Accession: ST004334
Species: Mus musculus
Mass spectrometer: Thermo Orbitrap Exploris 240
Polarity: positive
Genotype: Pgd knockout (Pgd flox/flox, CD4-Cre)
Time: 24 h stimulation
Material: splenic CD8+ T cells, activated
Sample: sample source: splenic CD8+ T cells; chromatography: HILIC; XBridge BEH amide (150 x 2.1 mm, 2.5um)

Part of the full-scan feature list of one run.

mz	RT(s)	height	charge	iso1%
794.607	239	1.8e6	1	51
768.590	239	1.8e6	1	46
796.586	239	1.5e6	1	46
754.540	239	1.1e6	1	49
184.097	239	7.3e5	-	-
784.583	240	1.3e7	1	39
786.600	240	8.3e6	1	45
123.055	240	1.9e6	-	-
756.556	240	1.5e6	1	45
772.587	240	7.2e5	1	46
760.585	241	2.1e7	1	46
758.570	241	1.1e7	1	46
746.571	241	1.9e6	1	46
730.540	241	1.2e6	1	44
177.043	241	7.0e5	-	-
179.041	241	6.8e5	-	-
732.555	243	1.0e7	1	45
746.606	243	1.1e6	1	45
734.569	244	6.2e6	1	39
704.524	244	7.9e5	1	42
706.539	245	3.4e6	1	43
258.279	245	3.0e6	1	16
720.555	245	8.1e5	1	43
123.055	247	2.5e7	1	6
200.237	247	1.9e7	-	-
331.109	247	6.8e5	1	14
904.591	249	1.1e6	1	51
194.081	252	1.3e6	1	9
195.123	255	6.4e6	1	8
230.248	255	1.2e6	1	12
200.237	257	2.7e7	1	14
151.097	258	1.6e6	1	6
703.575	258	7.8e5	1	41
304.300	259	1.2e6	1	20
271.319	259	6.7e5	1	8
239.149	260	3.5e6	-	-
315.144	260	8.5e5	1	16
298.097	267	8.5e5	1	17
344.228	269	1.1e6	1	14
170.081	272	3.4e6	-	-
139.123	272	1.8e6	1	16
157.133	275	4.7e6	1	8
210.196	275	1.1e6	1	10
185.165	275	9.8e5	1	8
122.096	279	1.7e6	-	-
202.180	288	5.9e6	1	12
178.159	295	7.2e5	-	-
239.149	305	1.6e6	-	-
171.149	310	1.9e6	-	-
139.123	314	9.6e5	-	-
150.128	314	8.4e5	-	-
178.159	314	7.0e5	-	-
171.149	315	2.7e6	-	-
122.096	318	1.9e6	-	-
139.123	319	2.1e6	-	-
122.096	323	2.0e6	-	-
150.128	323	8.6e5	-	-
178.159	326	7.1e5	-	-
170.081	327	4.7e6	-	-
171.149	330	3.8e6	1	10
152.071	339	7.0e5	-	-
178.159	342	7.2e5	-	-
170.081	343	5.1e6	-	-
178.159	349	7.2e5	-	-
122.096	353	2.0e6	-	-
139.123	357	9.6e5	-	-
167.093	375	1.4e6	1	7
150.128	375	8.8e5	-	-
164.143	377	8.9e5	-	-
177.043	378	8.7e5	-	-
179.041	378	8.6e5	-	-
178.159	378	7.4e5	-	-
122.096	380	2.3e6	-	-
179.040	384	9.4e5	-	-
150.128	384	8.8e5	-	-
178.159	384	7.5e5	-	-
164.143	385	9.3e5	-	-
122.096	386	2.4e6	-	-
177.044	386	9.4e5	-	-
178.159	388	7.5e5	-	-
179.040	390	1.1e6	-	-
139.123	391	1.0e6	-	-
150.128	391	8.9e5	-	-
179.041	395	1.1e6	-	-
139.123	398	8.1e5	-	-
130.159	401	8.6e5	-	-
177.044	403	1.4e6	-	-
122.096	409	1.8e6	-	-
130.159	410	3.7e6	-	-
496.340	411	7.2e6	1	27
524.371	411	5.2e6	1	29
522.356	411	2.1e6	1	29
194.081	411	1.5e6	1	10
643.226	411	1.1e6	1	36
669.205	411	6.7e5	1	36
177.043	412	3.1e6	-	-
195.123	413	6.5e6	1	8
300.202	413	3.2e6	1	13
256.175	413	1.5e6	1	9
239.149	414	6.1e6	1	11
